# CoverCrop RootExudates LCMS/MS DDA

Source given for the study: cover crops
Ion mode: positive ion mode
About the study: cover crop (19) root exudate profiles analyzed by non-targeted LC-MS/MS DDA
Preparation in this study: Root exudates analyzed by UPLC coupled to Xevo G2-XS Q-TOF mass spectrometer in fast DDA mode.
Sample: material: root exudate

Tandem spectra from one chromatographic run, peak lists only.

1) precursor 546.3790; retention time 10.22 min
85.1018=30
89.0665=24
121.0670=36
133.0876=100
165.0936=27
177.1122=46
247.2052=24
291.2317=76
291.2495=24
444.2031=64

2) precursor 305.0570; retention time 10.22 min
107.0940=7
137.0168=8
173.1384=10
216.0785=12
243.0937=100
244.0995=27
246.2196=10
259.0851=25
260.0959=8
274.1077=10

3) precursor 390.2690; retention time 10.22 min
161.1348=63
233.1453=47
251.1615=47
267.1624=56
297.3192=78
311.0223=73
331.1790=51
348.2917=44
358.1525=83
373.2868=100

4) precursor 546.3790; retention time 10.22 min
121.0625=63
130.0639=42
133.0843=92
165.0888=38
247.2070=74
291.2301=100
291.2436=45
403.2299=37
444.2122=57
529.3893=40

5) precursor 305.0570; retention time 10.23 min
93.0794=9
130.0681=8
147.1185=5
216.0776=8
217.0805=8
218.0995=13
243.0913=100
244.0950=18
259.0885=15
265.2543=6

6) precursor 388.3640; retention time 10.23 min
83.0882=3
91.0540=26
91.0591=15
223.1195=2
223.1735=3
257.1179=2
296.3334=100
297.3391=20
306.1615=3
370.3472=4

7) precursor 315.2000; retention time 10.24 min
133.0993=100
200.1070=55
203.1079=55
205.1258=93
215.8636=55
254.1150=55
258.1005=52
258.1292=52
287.2348=70
300.1481=59

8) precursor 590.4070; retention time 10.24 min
89.0654=18
133.0851=74
177.1198=24
221.1384=14
291.2370=100
335.2659=33
372.1872=15
447.2598=17
573.4062=23
590.4053=15

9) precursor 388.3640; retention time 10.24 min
58.0681=2
71.0866=2
91.0546=30
137.1197=2
187.0300=3
296.3341=100
297.3321=19
297.3470=4
346.2975=3
347.2527=3

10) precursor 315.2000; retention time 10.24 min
69.0758=52
119.0954=61
144.0913=100
176.1462=44
193.1230=39
201.0555=38
230.2041=45
250.8736=42
256.1109=60
256.2168=42

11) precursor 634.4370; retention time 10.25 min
89.0596=100
133.0834=85
177.1086=54
177.1196=41
209.1206=24
291.2226=21
291.2393=52
491.2804=35
617.4296=59
618.4349=36

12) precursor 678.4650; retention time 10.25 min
89.0624=45
133.0865=100
177.1119=31
177.1254=32
221.1363=20
247.2058=38
248.2238=21
291.2287=36
292.2430=24
661.4559=23

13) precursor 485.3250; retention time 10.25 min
89.0573=41
121.0621=67
122.0755=62
133.0836=81
165.0922=100
202.9543=40
247.2131=95
291.2317=75
369.2348=44
417.1806=53

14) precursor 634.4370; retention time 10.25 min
89.0619=48
121.0634=18
133.0872=100
165.0961=19
177.1128=35
247.2035=29
291.2296=60
491.2892=20
617.4294=52
618.4383=22

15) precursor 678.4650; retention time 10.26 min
89.0592=46
131.0716=30
133.0874=100
177.1132=56
221.1364=17
247.2037=18
291.2335=88
535.3149=17
661.4517=43
678.4738=59

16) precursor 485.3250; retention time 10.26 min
89.0571=29
121.0664=77
133.0887=49
165.0905=56
220.9751=49
291.2325=53
295.1395=29
377.6856=52
425.1386=27
485.3305=100

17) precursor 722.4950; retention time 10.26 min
89.0602=42
133.0896=72
177.1119=52
247.2077=36
265.1655=25
291.2308=31
335.2646=24
705.4651=31
705.4884=38
722.4982=100

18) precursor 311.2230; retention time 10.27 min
81.0745=50
101.0418=55
109.1029=86
119.0884=43
137.1366=58
173.1351=45
210.8717=57
225.0705=43
267.1954=63
293.2420=100

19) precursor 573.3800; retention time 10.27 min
121.0593=35
133.0875=71
147.0843=36
177.1163=33
187.1662=42
247.2026=33
247.2221=66
291.2310=76
347.2293=36
573.3846=100

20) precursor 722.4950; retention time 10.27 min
89.0606=19
133.0856=100
177.1131=34
221.1372=29
235.1346=30
247.2119=18
291.2303=27
705.4809=96
706.4764=21
722.5022=59

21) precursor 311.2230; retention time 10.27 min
81.0448=21
107.0913=57
119.0520=32
137.0689=24
159.1240=24
163.1565=100
188.9143=23
201.1705=22
217.1630=29
282.1085=33

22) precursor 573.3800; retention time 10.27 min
89.0601=37
121.0685=100
122.0749=47
133.0865=61
207.0641=44
209.1208=39
247.2008=66
247.2111=40
291.2399=70
527.7111=49

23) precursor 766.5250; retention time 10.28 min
89.0619=26
133.0861=56
177.1125=37
247.2168=15
291.2322=12
299.1931=15
335.2726=14
749.5049=100
750.5125=32
750.5322=15

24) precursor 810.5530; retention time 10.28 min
133.0856=25
177.1133=10
221.1439=7
265.1812=5
585.3429=7
658.4124=5
668.4240=5
793.5309=31
794.5245=10
810.5626=100

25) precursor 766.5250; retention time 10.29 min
133.0876=69
175.0979=17
177.1120=54
221.1490=21
291.2348=55
309.1879=17
335.2596=31
749.5051=100
749.5306=29
750.5003=49

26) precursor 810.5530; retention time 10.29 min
133.0825=8
133.0910=5
175.0945=10
177.1103=8
177.1167=17
291.2401=14
793.5350=28
794.5251=7
794.5553=7
810.5578=100

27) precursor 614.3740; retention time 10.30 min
196.1155=75
225.1313=75
262.0875=100
291.2315=64
331.1175=67
342.2584=53
376.8923=77
441.7644=59
480.7393=85
560.7200=64

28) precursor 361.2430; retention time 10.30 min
109.1007=22
147.0780=29
161.0333=30
223.1146=24
235.1264=27
258.1498=31
305.1666=22
321.2057=25
321.2287=100
346.1334=28

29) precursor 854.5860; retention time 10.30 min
85.1046=2
131.0765=2
133.0813=2
133.0898=2
177.1155=2
247.2100=1
333.2608=1
837.5600=7
838.5656=4
854.5876=100

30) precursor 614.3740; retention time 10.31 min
133.0900=100
144.0818=89
231.0516=47
232.1396=46
247.2095=54
338.2021=52
407.2007=56
486.3126=48
487.2125=91
499.6995=82

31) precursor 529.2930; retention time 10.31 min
210.0898=14
219.1747=10
365.1486=100
366.1395=11
369.2266=10
392.2526=9
486.7643=9
488.2424=43
499.1983=11
500.0512=15

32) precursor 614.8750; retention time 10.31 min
160.0879=100
177.1073=69
247.2077=62
291.2480=62
337.2438=73
413.2264=70
441.2579=62
534.8400=61
578.2900=77
586.2759=62

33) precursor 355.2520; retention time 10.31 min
204.1133=37
226.8718=27
234.1221=31
240.2137=40
247.0958=27
254.8673=68
296.2238=29
315.2281=61
315.2576=100
353.1330=31

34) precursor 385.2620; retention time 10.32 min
105.0780=55
107.0805=76
121.0986=77
154.0851=45
176.0041=40
267.1230=45
328.1287=39
345.2981=65
368.3854=100
368.4018=45

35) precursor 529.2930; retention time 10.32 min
253.1460=13
329.1954=15
343.1924=20
354.1111=17
365.1489=100
366.1472=22
368.1640=22
469.1058=24
488.2423=60
489.2369=37

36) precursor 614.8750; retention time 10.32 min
71.0888=60
160.0703=62
184.0764=84
188.1147=51
267.9111=62
271.1771=49
289.7045=74
434.2929=49
567.3196=60
584.2239=100

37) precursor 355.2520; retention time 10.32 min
101.9559=27
163.1563=26
164.8750=69
213.1190=26
233.8764=38
254.8715=100
263.1699=36
314.2379=36
315.1962=25
355.2531=47

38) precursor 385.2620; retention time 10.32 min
107.0886=41
121.1024=29
149.0999=40
235.1352=39
269.1076=58
325.2594=33
338.3859=41
344.2022=38
345.3070=63
368.3915=100

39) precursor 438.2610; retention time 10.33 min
123.9499=100
173.0775=45
183.0850=45
195.0771=45
237.1251=47
249.8837=45
298.1009=58
372.9521=45
389.2531=48
393.2576=76

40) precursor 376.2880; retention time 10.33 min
111.1150=49
133.0698=57
158.0622=37
165.0231=70
248.1630=40
289.2116=46
290.1220=42
303.1888=52
322.2934=100
336.2340=40

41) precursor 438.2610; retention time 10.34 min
177.1003=39
255.1813=36
263.0850=30
269.1877=32
279.1697=47
324.1307=35
338.1680=100
356.1663=31
430.1901=31
436.2434=39

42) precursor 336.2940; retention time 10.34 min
81.0727=25
93.0714=19
95.0854=100
97.1026=25
107.0845=34
109.1014=45
119.0802=19
119.0895=26
121.1028=21
163.1511=20

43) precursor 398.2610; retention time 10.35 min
103.0350=15
103.0437=32
105.0751=22
133.0661=24
135.0808=21
149.0970=100
177.0903=88
177.1046=22
223.1008=20
241.1102=19

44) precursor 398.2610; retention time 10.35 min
103.0422=19
105.0696=18
133.0624=17
133.0714=22
135.0819=10
149.0987=100
150.1043=10
177.0913=80
186.1422=11
241.1111=16

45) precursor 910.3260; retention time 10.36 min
160.0778=8
431.1263=5
461.1447=100
462.1479=27
590.1671=4
620.2079=3
719.2278=28
720.2333=17
751.2585=3
910.3254=59

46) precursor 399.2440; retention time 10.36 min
135.0750=43
150.0974=44
177.0946=60
178.0936=72
249.1247=77
323.2681=73
341.2819=69
358.1369=80
385.1240=89
385.1544=100

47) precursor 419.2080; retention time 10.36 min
109.0709=45
193.0891=42
207.1312=81
276.0942=57
277.1666=67
317.0150=45
361.2995=100
372.2964=43
378.2052=49
383.2774=51

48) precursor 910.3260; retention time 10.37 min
160.0740=7
407.2935=3
430.1229=5
461.1436=100
462.1480=21
462.1742=3
719.2318=40
720.2377=23
881.3623=2
910.3207=45

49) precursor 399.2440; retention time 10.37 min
139.0779=71
238.9277=60
242.1126=96
257.1789=38
323.9857=43
339.1246=100
359.2006=95
369.1293=62
382.2993=50
385.1138=46

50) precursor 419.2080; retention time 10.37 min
192.1603=35
240.2348=31
261.0462=51
312.1373=43
358.1424=36
361.2707=100
371.1452=43
372.2808=39
384.2809=43
419.2099=45

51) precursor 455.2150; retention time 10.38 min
112.0918=42
119.0880=71
123.1240=27
163.1199=37
255.2406=37
280.1764=44
327.9002=30
358.6899=34
371.1566=28
448.3501=100

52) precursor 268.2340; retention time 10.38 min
83.0839=4
88.0768=15
102.0903=13
130.1278=5
143.0936=4
147.0973=6
186.1862=100
187.1867=7
187.1972=4
199.1654=7

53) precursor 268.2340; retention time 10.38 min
74.0668=3
88.0748=13
95.0861=2
102.0979=5
116.1118=3
143.0880=2
186.1858=100
186.1962=18
187.1908=8
240.1665=4

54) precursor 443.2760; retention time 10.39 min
130.0670=16
171.0626=18
216.0583=22
238.9768=17
299.0966=15
311.1325=15
331.1288=20
379.2589=19
385.2833=39
385.2949=100

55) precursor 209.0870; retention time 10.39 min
80.0644=11
81.0669=5
85.9670=6
92.0553=7
100.9610=9
107.0514=8
126.9501=6
126.9878=7
137.0601=14
165.0914=100

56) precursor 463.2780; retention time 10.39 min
223.1563=20
242.0946=27
276.9112=17
319.8954=18
422.2648=23
428.3177=23
431.3323=17
433.3145=20
436.7640=18
463.2720=100

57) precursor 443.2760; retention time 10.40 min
117.0712=11
195.1227=13
236.1317=9
261.1377=12
321.2228=15
322.1990=17
385.3036=100
386.2937=11
397.0594=11
425.2978=11

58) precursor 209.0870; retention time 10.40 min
84.0346=6
84.9090=8
85.9690=19
91.0582=7
100.9622=13
124.0233=25
124.0930=7
165.0919=100
166.0925=10
178.0807=8

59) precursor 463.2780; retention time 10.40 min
109.0692=34
130.0740=55
156.9913=55
160.0786=46
163.0829=46
175.9786=47
203.0627=34
336.1035=55
381.2637=43
402.1543=100

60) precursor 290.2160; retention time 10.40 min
119.0896=42
128.9860=46
129.0307=100
159.0875=38
163.1407=62
187.0860=44
208.1704=51
243.1491=81
275.0904=38
288.2277=92
